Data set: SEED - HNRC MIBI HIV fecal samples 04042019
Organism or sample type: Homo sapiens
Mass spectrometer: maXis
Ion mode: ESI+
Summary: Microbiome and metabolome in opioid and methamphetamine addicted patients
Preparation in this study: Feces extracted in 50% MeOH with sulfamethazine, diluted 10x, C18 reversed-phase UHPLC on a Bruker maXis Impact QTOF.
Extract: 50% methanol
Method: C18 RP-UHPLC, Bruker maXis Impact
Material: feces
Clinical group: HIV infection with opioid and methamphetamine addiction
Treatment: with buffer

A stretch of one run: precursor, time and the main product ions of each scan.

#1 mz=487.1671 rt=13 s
(96.923, 21);
(112.897, 100);
(114.895, 49);
(164.923, 16);
(180.900, 39);
(196.872, 54);
(198.872, 13);
(212.843, 29);
(238.858, 11);
(322.836, 11)

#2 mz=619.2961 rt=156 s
(331.955, 11);
(393.971, 18);
(413.979, 11);
(415.973, 10);
(455.988, 17);
(475.995, 19);
(477.990, 38);
(540.007, 100);
(541.008, 8);
(558.018, 27)

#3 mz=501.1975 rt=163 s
(261.135, 7);
(305.156, 10);
(307.085, 14);
(325.089, 8);
(349.184, 11);
(369.118, 12);
(393.211, 36);
(394.219, 7);
(413.142, 12);
(501.198, 100)

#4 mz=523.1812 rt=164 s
(129.103, 3);
(136.076, 4);
(523.180, 100)

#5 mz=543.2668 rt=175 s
(70.067, 22);
(110.073, 33);
(131.049, 18);
(153.019, 29);
(279.134, 100);
(280.136, 18);
(336.204, 19);
(439.159, 28);
(506.154, 26);
(524.168, 19)

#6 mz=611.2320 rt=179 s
(173.131, 4);
(174.133, 4);
(201.125, 3);
(215.142, 2);
(234.156, 2);
(258.109, 2);
(288.158, 2);
(459.227, 2);
(591.254, 5);
(611.232, 100)

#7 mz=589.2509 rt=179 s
(129.103, 9);
(307.082, 9);
(351.111, 12);
(369.123, 5);
(393.207, 5);
(413.147, 8);
(481.267, 28);
(482.265, 7);
(558.016, 6);
(589.251, 100)

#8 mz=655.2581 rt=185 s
(110.074, 1);
(129.106, 2);
(136.077, 1);
(201.124, 1);
(241.092, 2);
(622.026, 4);
(635.290, 5);
(636.290, 2);
(655.259, 100)

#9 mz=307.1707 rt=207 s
(89.062, 6);
(123.068, 5);
(124.077, 11);
(136.077, 70);
(137.080, 6);
(138.093, 56);
(152.071, 8);
(164.072, 100);
(165.073, 8);
(182.081, 7)

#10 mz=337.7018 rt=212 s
(80.949, 47);
(86.099, 49);
(133.087, 100);
(164.070, 69);
(177.056, 83)

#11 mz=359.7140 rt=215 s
(89.061, 100);
(133.087, 76);
(161.066, 14);
(177.115, 40);
(196.088, 19);
(207.053, 14);
(221.142, 13);
(233.069, 32);
(277.097, 25);
(287.148, 14)

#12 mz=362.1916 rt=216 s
(89.061, 43);
(133.087, 50);
(177.115, 12);
(249.106, 13);
(362.192, 100)

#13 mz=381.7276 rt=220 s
(73.031, 13);
(89.062, 100);
(133.087, 78);
(144.078, 16);
(177.113, 45);
(233.071, 23);
(251.083, 12);
(277.094, 21);
(287.144, 12);
(359.182, 14)

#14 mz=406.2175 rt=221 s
(89.061, 13);
(133.087, 12);
(144.077, 4);
(166.090, 2);
(177.113, 9);
(221.141, 3);
(331.172, 2);
(403.208, 3);
(403.710, 4);
(406.217, 100)

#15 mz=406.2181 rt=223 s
(89.061, 22);
(131.073, 2);
(133.087, 18);
(144.078, 4);
(177.113, 12);
(221.140, 2);
(233.068, 2);
(403.209, 2);
(403.711, 5);
(406.218, 100)

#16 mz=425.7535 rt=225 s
(73.031, 7);
(89.061, 85);
(102.068, 11);
(124.082, 9);
(133.087, 100);
(144.078, 20);
(166.091, 10);
(177.113, 53);
(221.141, 14);
(277.099, 6)

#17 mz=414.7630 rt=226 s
(87.046, 3);
(89.061, 26);
(102.069, 4);
(124.082, 3);
(133.087, 22);
(177.113, 9);
(219.114, 4);
(289.131, 100);
(290.135, 21);
(291.137, 3)

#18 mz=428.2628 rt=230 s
(73.031, 31);
(80.056, 17);
(89.062, 100);
(90.064, 7);
(102.069, 23);
(111.075, 6);
(124.081, 25);
(133.087, 82);
(134.091, 7);
(177.113, 25)

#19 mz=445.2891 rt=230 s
(87.046, 6);
(89.061, 93);
(102.069, 10);
(124.082, 11);
(133.087, 100);
(134.091, 7);
(144.078, 11);
(166.091, 6);
(177.114, 54);
(221.139, 11)

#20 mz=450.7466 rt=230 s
(89.061, 21);
(133.087, 28);
(134.091, 4);
(144.078, 8);
(177.114, 14);
(221.139, 4);
(391.199, 2);
(447.738, 7);
(448.240, 3);
(450.746, 100)

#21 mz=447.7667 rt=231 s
(73.031, 10);
(80.057, 12);
(87.047, 8);
(89.061, 82);
(102.069, 25);
(124.083, 16);
(133.087, 100);
(144.079, 13);
(166.092, 7);
(177.114, 31)

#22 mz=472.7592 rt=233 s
(89.062, 17);
(133.087, 25);
(134.090, 4);
(144.078, 9);
(166.091, 4);
(177.113, 14);
(221.138, 4);
(469.753, 4);
(470.252, 2);
(472.759, 100)

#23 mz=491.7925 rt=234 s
(89.061, 65);
(102.069, 11);
(124.082, 10);
(133.087, 100);
(134.090, 6);
(144.078, 29);
(166.091, 15);
(177.113, 59);
(188.105, 7);
(221.140, 12)

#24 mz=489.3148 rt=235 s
(89.061, 69);
(102.069, 11);
(124.082, 9);
(133.087, 100);
(134.091, 7);
(144.078, 25);
(155.100, 8);
(166.091, 14);
(177.113, 53);
(221.139, 11)

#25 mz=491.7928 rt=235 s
(80.056, 7);
(87.046, 6);
(89.061, 74);
(102.069, 13);
(124.082, 12);
(133.087, 100);
(144.078, 25);
(166.091, 13);
(177.113, 55);
(221.138, 14)

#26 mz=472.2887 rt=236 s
(73.032, 14);
(80.056, 12);
(87.048, 9);
(89.061, 100);
(102.069, 28);
(115.076, 8);
(124.082, 29);
(133.087, 85);
(134.090, 9);
(177.111, 29)

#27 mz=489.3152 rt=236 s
(80.057, 8);
(89.061, 90);
(102.069, 17);
(124.082, 14);
(133.087, 100);
(144.078, 22);
(166.090, 7);
(177.113, 54);
(188.102, 7);
(221.140, 17)

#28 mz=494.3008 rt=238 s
(73.030, 14);
(80.056, 19);
(87.046, 13);
(89.062, 92);
(102.069, 33);
(124.082, 28);
(133.087, 100);
(146.095, 11);
(155.102, 8);
(177.113, 23)

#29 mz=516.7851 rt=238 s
(89.061, 14);
(133.087, 17);
(134.090, 2);
(144.078, 7);
(166.091, 6);
(177.113, 13);
(221.140, 2);
(513.776, 3);
(514.276, 2);
(516.785, 100)

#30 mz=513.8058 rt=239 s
(80.056, 7);
(87.047, 8);
(89.061, 84);
(102.069, 10);
(124.082, 11);
(133.087, 100);
(144.078, 30);
(166.089, 13);
(177.114, 48);
(221.140, 14)

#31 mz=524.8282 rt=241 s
(87.046, 8);
(89.061, 68);
(102.070, 14);
(124.082, 13);
(133.087, 100);
(134.090, 7);
(144.079, 15);
(155.100, 8);
(177.113, 40);
(221.140, 9)

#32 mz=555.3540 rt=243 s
(89.061, 66);
(102.069, 8);
(124.082, 9);
(133.087, 100);
(144.078, 30);
(155.100, 10);
(166.091, 22);
(177.113, 57);
(188.104, 8);
(221.140, 17)

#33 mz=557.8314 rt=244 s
(87.046, 8);
(89.061, 76);
(102.069, 14);
(124.082, 10);
(133.087, 100);
(144.078, 27);
(166.091, 12);
(177.113, 53);
(188.104, 9);
(221.139, 21)

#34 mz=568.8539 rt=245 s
(87.046, 10);
(89.061, 61);
(102.069, 14);
(124.082, 12);
(133.087, 100);
(144.078, 10);
(146.095, 8);
(155.099, 8);
(177.114, 50);
(221.140, 14)

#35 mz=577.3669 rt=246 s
(89.061, 52);
(102.068, 13);
(124.082, 12);
(133.087, 100);
(134.090, 8);
(144.078, 32);
(166.092, 19);
(177.113, 54);
(188.105, 9);
(221.139, 15)

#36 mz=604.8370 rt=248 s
(89.061, 12);
(133.087, 22);
(144.078, 14);
(166.091, 10);
(177.113, 14);
(188.103, 4);
(221.139, 5);
(601.326, 2);
(601.827, 2);
(604.837, 100)

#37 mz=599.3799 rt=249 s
(89.061, 67);
(102.070, 17);
(124.082, 22);
(133.087, 100);
(144.078, 21);
(155.102, 9);
(166.090, 16);
(177.113, 52);
(188.104, 11);
(221.138, 17)

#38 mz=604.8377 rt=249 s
(87.047, 10);
(89.061, 60);
(102.068, 24);
(124.082, 18);
(133.088, 93);
(144.078, 10);
(155.101, 8);
(166.091, 9);
(177.113, 33);
(604.837, 100)

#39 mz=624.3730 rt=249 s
(89.061, 5);
(133.087, 9);
(144.078, 2);
(177.114, 5);
(393.970, 2);
(475.995, 2);
(477.991, 4);
(540.006, 12);
(558.017, 4);
(622.029, 100)

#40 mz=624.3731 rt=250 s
(89.061, 4);
(133.087, 5);
(177.114, 3);
(393.971, 2);
(455.989, 2);
(475.994, 3);
(477.991, 5);
(540.006, 11);
(558.016, 4);
(622.029, 100)

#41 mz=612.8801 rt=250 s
(89.061, 67);
(102.069, 14);
(124.082, 15);
(133.087, 100);
(144.077, 18);
(177.114, 31);
(221.139, 15);
(365.150, 55);
(366.150, 16);
(490.235, 12)

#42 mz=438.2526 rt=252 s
(89.061, 66);
(131.074, 13);
(133.087, 100);
(144.080, 17);
(177.113, 57);
(196.088, 14);
(221.140, 21);
(277.094, 16);
(321.125, 12);
(435.222, 12)

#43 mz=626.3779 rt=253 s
(89.061, 6);
(102.069, 2);
(133.088, 6);
(478.988, 3);
(541.009, 10);
(542.016, 3);
(559.016, 2);
(622.021, 4);
(623.032, 100);
(624.033, 30)

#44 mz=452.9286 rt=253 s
(87.045, 11);
(89.062, 73);
(131.068, 11);
(133.087, 100);
(144.078, 30);
(166.091, 19);
(177.112, 57);
(233.072, 15);
(277.097, 14);
(375.198, 13)

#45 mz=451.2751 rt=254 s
(89.062, 66);
(124.082, 25);
(133.087, 100);
(144.078, 19);
(166.091, 19);
(174.075, 13);
(177.114, 65);
(221.139, 18);
(233.071, 12);
(449.289, 19)

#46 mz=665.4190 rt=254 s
(89.061, 56);
(124.083, 10);
(133.087, 100);
(144.078, 28);
(146.096, 10);
(155.101, 22);
(166.091, 16);
(177.113, 60);
(188.102, 14);
(221.138, 23)

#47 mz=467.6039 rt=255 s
(89.061, 46);
(102.068, 11);
(133.087, 100);
(144.079, 23);
(166.091, 12);
(174.076, 11);
(177.112, 21);
(178.120, 10);
(221.140, 14);
(345.147, 21)

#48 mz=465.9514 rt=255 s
(89.061, 76);
(109.046, 72);
(133.087, 100);
(144.078, 39);
(166.089, 21);
(177.113, 66);
(188.103, 19);
(221.138, 21);
(345.145, 47);
(421.162, 14)

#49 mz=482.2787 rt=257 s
(89.061, 73);
(131.071, 8);
(133.087, 100);
(144.079, 37);
(161.064, 9);
(166.093, 16);
(177.114, 63);
(188.103, 9);
(221.141, 16);
(251.076, 8)

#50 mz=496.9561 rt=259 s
(89.062, 61);
(124.082, 16);
(133.087, 100);
(134.090, 11);
(144.077, 19);
(166.091, 14);
(175.098, 11);
(177.113, 50);
(178.116, 9);
(481.253, 10)

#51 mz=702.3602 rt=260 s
(381.146, 5);
(452.195, 29);
(453.198, 12);
(454.208, 17);
(455.215, 8);
(534.273, 10);
(577.277, 100);
(578.281, 58);
(579.285, 15);
(702.360, 53)

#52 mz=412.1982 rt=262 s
(225.106, 11);
(240.126, 16);
(253.135, 26);
(299.137, 21);
(313.156, 92);
(314.160, 17);
(337.147, 13);
(339.168, 15);
(352.171, 42);
(412.198, 100)

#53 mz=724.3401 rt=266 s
(129.105, 10);
(182.083, 6);
(365.154, 10);
(434.181, 7);
(476.191, 35);
(477.195, 17);
(600.265, 20);
(601.265, 8);
(602.272, 6);
(724.342, 100)

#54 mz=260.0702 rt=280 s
(83.031, 4);
(109.046, 100);
(110.050, 10);
(205.032, 11);
(223.040, 11);
(230.026, 8);
(241.053, 10);
(244.026, 7);
(248.035, 26);
(249.036, 5)

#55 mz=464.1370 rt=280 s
(109.046, 11);
(190.060, 10);
(230.055, 16);
(258.050, 100);
(259.052, 8);
(273.060, 21);
(301.055, 12);
(342.082, 19);
(383.113, 45);
(384.118, 7)

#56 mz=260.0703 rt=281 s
(83.032, 15);
(109.046, 100);
(110.049, 7);
(148.013, 4);
(189.997, 4);
(208.006, 6);
(223.039, 9);
(230.025, 19);
(241.051, 12);
(248.036, 21)

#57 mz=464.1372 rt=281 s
(109.046, 9);
(190.060, 12);
(230.055, 16);
(258.050, 100);
(259.052, 9);
(273.060, 25);
(301.055, 13);
(342.082, 21);
(383.114, 47);
(410.104, 5)

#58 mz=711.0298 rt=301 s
(80.057, 20);
(89.061, 58);
(102.068, 34);
(124.082, 36);
(133.087, 100);
(144.078, 28);
(146.095, 16);
(166.091, 19);
(177.113, 61);
(221.140, 18)

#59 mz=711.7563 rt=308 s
(89.062, 47);
(102.069, 22);
(124.082, 27);
(133.087, 100);
(144.078, 24);
(146.095, 17);
(166.091, 21);
(177.113, 41);
(188.104, 16);
(221.140, 16)

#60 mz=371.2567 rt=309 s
(145.100, 17);
(157.101, 17);
(159.117, 26);
(185.134, 18);
(199.148, 23);
(211.147, 20);
(335.235, 20);
(353.248, 40);
(355.263, 34);
(371.255, 100)

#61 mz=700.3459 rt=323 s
(89.061, 4);
(133.088, 3);
(299.140, 32);
(300.145, 4);
(412.199, 40);
(413.202, 16);
(414.197, 2);
(587.285, 100);
(588.290, 41);
(589.295, 8)

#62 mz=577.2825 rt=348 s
(142.940, 20);
(311.128, 100);
(312.130, 17);
(313.127, 6);
(329.137, 4)

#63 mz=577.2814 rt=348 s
(142.940, 23);
(311.127, 100);
(312.130, 13);
(313.125, 4);
(329.138, 3)

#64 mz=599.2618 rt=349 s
(89.062, 2);
(142.939, 19);
(311.127, 100);
(312.131, 15);
(313.126, 10);
(329.138, 4);
(599.264, 6)

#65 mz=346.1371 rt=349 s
(136.923, 100);
(154.933, 50);
(156.928, 4);
(172.944, 25);
(190.954, 12);
(225.156, 4);
(243.163, 4);
(261.178, 6);
(323.118, 4);
(341.132, 5)

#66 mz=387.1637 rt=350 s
(136.922, 100);
(138.918, 6);
(154.933, 71);
(172.944, 31);
(190.956, 17);
(243.164, 5);
(305.111, 17);
(323.121, 10);
(341.130, 23);
(359.142, 7)

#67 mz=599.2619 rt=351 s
(142.940, 22);
(311.127, 100);
(312.131, 16);
(313.126, 10);
(599.261, 7)

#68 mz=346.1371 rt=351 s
(136.923, 100);
(138.919, 5);
(154.933, 61);
(156.930, 3);
(172.942, 32);
(190.954, 21);
(225.152, 6);
(243.163, 4);
(261.174, 3);
(341.133, 7)

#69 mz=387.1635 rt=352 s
(136.923, 100);
(138.921, 5);
(154.933, 65);
(172.944, 42);
(190.953, 16);
(192.878, 5);
(305.110, 20);
(323.121, 20);
(341.130, 28);
(359.141, 8)

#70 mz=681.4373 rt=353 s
(357.278, 4);
(358.286, 3);
(397.270, 3);
(415.283, 100);
(416.286, 26);
(417.289, 4);
(433.293, 14);
(434.294, 5)

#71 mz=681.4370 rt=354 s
(133.087, 4);
(293.219, 2);
(357.277, 4);
(358.284, 2);
(397.266, 3);
(415.282, 100);
(416.286, 23);
(433.293, 13);
(434.295, 2);
(632.362, 2)

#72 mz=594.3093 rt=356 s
(142.940, 13);
(274.884, 3);
(311.127, 100);
(312.131, 15);
(313.126, 4);
(329.138, 3);
(425.061, 2);
(544.323, 17);
(544.821, 10);
(545.317, 2)

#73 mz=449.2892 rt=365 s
(142.940, 7);
(311.129, 10);
(311.259, 5);
(449.288, 100)

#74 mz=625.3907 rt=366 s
(393.972, 4);
(455.989, 3);
(475.994, 4);
(477.990, 6);
(540.007, 14);
(541.012, 3);
(558.018, 5);
(622.029, 100);
(623.031, 27);
(625.392, 31)

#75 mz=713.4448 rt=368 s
(133.086, 1);
(713.444, 100)

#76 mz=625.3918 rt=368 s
(393.972, 2);
(455.989, 2);
(475.994, 3);
(477.990, 3);
(540.006, 9);
(541.010, 2);
(558.015, 3);
(622.029, 76);
(623.032, 18);
(625.393, 100)

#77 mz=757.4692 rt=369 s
(133.087, 1);
(757.470, 100)

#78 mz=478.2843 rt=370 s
(89.061, 11);
(133.087, 11);
(147.081, 7);
(305.157, 6);
(349.183, 5);
(393.209, 6);
(437.235, 7);
(475.274, 6);
(475.774, 5);
(478.282, 100)

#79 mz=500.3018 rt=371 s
(89.061, 13);
(133.087, 16);
(147.081, 8);
(177.113, 6);
(393.209, 6);
(437.236, 8);
(481.263, 8);
(495.257, 5);
(497.286, 6);
(500.296, 100)

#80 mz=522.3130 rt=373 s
(89.061, 8);
(133.087, 10);
(147.081, 5);
(177.113, 5);
(349.183, 3);
(393.210, 3);
(437.236, 4);
(481.262, 6);
(519.301, 4);
(522.309, 100)

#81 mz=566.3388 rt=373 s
(89.061, 6);
(133.087, 9);
(144.078, 3);
(177.114, 5);
(393.211, 3);
(437.236, 3);
(481.262, 4);
(525.290, 4);
(563.327, 3);
(566.335, 100)

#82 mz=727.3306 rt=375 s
(133.087, 2);
(177.114, 1);
(233.192, 1);
(277.217, 1);
(607.384, 1);
(625.392, 2);
(626.394, 2);
(627.398, 3);
(628.398, 1);
(727.331, 100)

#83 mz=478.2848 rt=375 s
(89.062, 10);
(133.086, 10);
(147.083, 13);
(177.113, 9);
(191.107, 7);
(305.160, 15);
(349.187, 8);
(393.209, 13);
(437.236, 10);
(478.282, 100)

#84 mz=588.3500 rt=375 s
(89.062, 3);
(133.087, 4);
(166.091, 2);
(177.113, 3);
(316.187, 100);
(317.190, 16);
(437.239, 2);
(481.265, 3);
(525.291, 3);
(588.348, 36)

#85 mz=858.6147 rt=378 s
(316.187, 100);
(317.190, 17);
(758.474, 5)

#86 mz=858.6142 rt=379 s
(316.187, 100);
(317.190, 17);
(757.472, 2);
(758.474, 5)

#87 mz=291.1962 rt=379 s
(95.088, 14);
(128.004, 12);
(142.992, 10);
(146.015, 10);
(223.138, 24);
(241.149, 40);
(259.160, 30);
(266.179, 47);
(284.190, 100);
(285.190, 15)

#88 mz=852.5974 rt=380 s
(310.171, 11);
(311.127, 26);
(316.187, 100);
(328.181, 21);
(399.218, 9);
(581.383, 81);
(582.386, 31);
(752.513, 8);
(757.470, 96);
(758.474, 36)

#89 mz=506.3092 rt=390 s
(155.054, 2);
(195.007, 8);
(313.273, 3);
(456.268, 4);
(491.293, 5);
(503.340, 3);
(506.310, 100)

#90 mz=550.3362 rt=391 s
(500.287, 6);
(550.336, 100)

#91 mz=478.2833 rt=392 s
(89.060, 4);
(121.066, 6);
(133.087, 4);
(233.192, 5);
(339.289, 4);
(407.207, 4);
(475.276, 4);
(475.774, 6);
(476.269, 3);
(478.282, 100)

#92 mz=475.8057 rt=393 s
(89.061, 54);
(121.066, 100);
(133.087, 76);
(147.081, 27);
(165.093, 38);
(177.113, 30);
(233.191, 74);
(277.216, 39);
(407.206, 38);
(451.231, 37)

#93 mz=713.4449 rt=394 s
(713.445, 100);
(713.801, 1)

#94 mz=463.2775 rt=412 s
(397.242, 20);
(398.245, 15);
(415.254, 31);
(421.271, 21);
(433.263, 28);
(434.271, 16);
(451.239, 13);
(451.278, 23);
(460.774, 15);
(463.277, 100)

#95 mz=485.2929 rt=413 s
(89.061, 12);
(121.068, 11);
(133.087, 8);
(135.083, 7);
(177.122, 7);
(277.215, 18);
(359.206, 8);
(407.205, 6);
(451.232, 5);
(485.291, 100)

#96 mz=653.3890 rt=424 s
(128.956, 1);
(133.088, 1);
(147.082, 1);
(233.193, 1);
(355.194, 1);
(650.450, 1);
(651.413, 1);
(653.388, 100)

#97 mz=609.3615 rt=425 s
(278.224, 1);
(606.414, 1);
(607.387, 1);
(609.361, 100)

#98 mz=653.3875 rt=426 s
(89.061, 1);
(128.952, 1);
(651.410, 3);
(653.388, 100)

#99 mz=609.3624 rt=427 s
(128.958, 1);
(607.372, 2);
(609.362, 100)

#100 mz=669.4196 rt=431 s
(89.062, 3);
(667.403, 37);
(669.421, 100)

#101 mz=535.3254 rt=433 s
(233.198, 2);
(535.324, 100)

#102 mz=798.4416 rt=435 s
(130.032, 1);
(133.087, 1);
(209.118, 1);
(262.107, 1);
(277.220, 1);
(538.524, 1);
(593.016, 1);
(739.463, 1);
(796.501, 1);
(798.442, 100)

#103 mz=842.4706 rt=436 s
(259.210, 2);
(277.219, 3);
(278.215, 2);
(842.470, 100)

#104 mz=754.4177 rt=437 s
(233.192, 1);
(695.435, 1);
(696.435, 1);
(751.481, 1);
(752.496, 1);
(754.417, 100)

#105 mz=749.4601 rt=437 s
(86.007, 31);
(130.034, 100);
(133.086, 23);
(165.091, 26);
(174.060, 95);
(218.085, 58);
(233.189, 68);
(277.217, 80);
(278.221, 28);
(749.461, 97)

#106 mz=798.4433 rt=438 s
(89.059, 1);
(233.191, 2);
(345.207, 2);
(355.267, 2);
(538.525, 3);
(795.492, 2);
(796.532, 2);
(798.443, 100)

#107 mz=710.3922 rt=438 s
(89.061, 1);
(133.085, 1);
(218.084, 1);
(233.193, 1);
(277.215, 1);
(651.414, 2);
(652.418, 1);
(707.443, 1);
(710.391, 100)

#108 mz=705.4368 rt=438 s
(86.008, 43);
(130.032, 63);
(165.092, 32);
(174.059, 100);
(218.086, 63);
(233.192, 76);
(262.111, 48);
(277.218, 95);
(278.221, 27);
(705.433, 90)

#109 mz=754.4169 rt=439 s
(130.033, 1);
(133.089, 2);
(177.112, 1);
(277.217, 2);
(481.376, 1);
(695.442, 1);
(751.466, 2);
(752.466, 1);
(754.417, 100)

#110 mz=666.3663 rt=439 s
(277.216, 1);
(607.381, 2);
(608.382, 1);
(663.415, 1);
(666.364, 100)

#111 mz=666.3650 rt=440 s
(233.193, 1);
(277.217, 1);
(278.224, 1);
(607.383, 2);
(608.388, 1);
(663.415, 1);
(666.365, 100)

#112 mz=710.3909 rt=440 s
(130.036, 1);
(132.029, 1);
(133.087, 1);
(174.059, 1);
(177.114, 1);
(277.217, 1);
(651.424, 1);
(707.434, 2);
(708.478, 1);
(710.390, 100)

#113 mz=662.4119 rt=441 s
(86.007, 54);
(121.066, 31);
(130.033, 96);
(133.088, 23);
(165.093, 51);
(174.059, 68);
(218.085, 44);
(233.190, 70);
(262.113, 25);
(277.218, 100)

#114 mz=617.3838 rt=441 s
(86.007, 27);
(130.034, 54);
(174.059, 26);
(218.085, 27);
(233.192, 32);
(277.217, 33);
(393.971, 25);
(477.991, 41);
(540.007, 100);
(558.015, 36)

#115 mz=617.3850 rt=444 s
(233.191, 9);
(277.217, 11);
(393.972, 16);
(413.980, 10);
(415.974, 12);
(455.988, 21);
(475.996, 19);
(477.989, 37);
(540.006, 100);
(558.017, 29)

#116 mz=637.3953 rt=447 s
(107.026, 4);
(637.395, 100)

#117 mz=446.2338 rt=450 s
(109.052, 2);
(165.092, 1);
(334.116, 1);
(337.162, 2);
(377.261, 2);
(387.253, 2);
(443.337, 7);
(444.342, 2);
(446.235, 100)

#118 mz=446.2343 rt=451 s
(109.047, 7);
(110.052, 3);
(443.330, 5);
(446.234, 100)
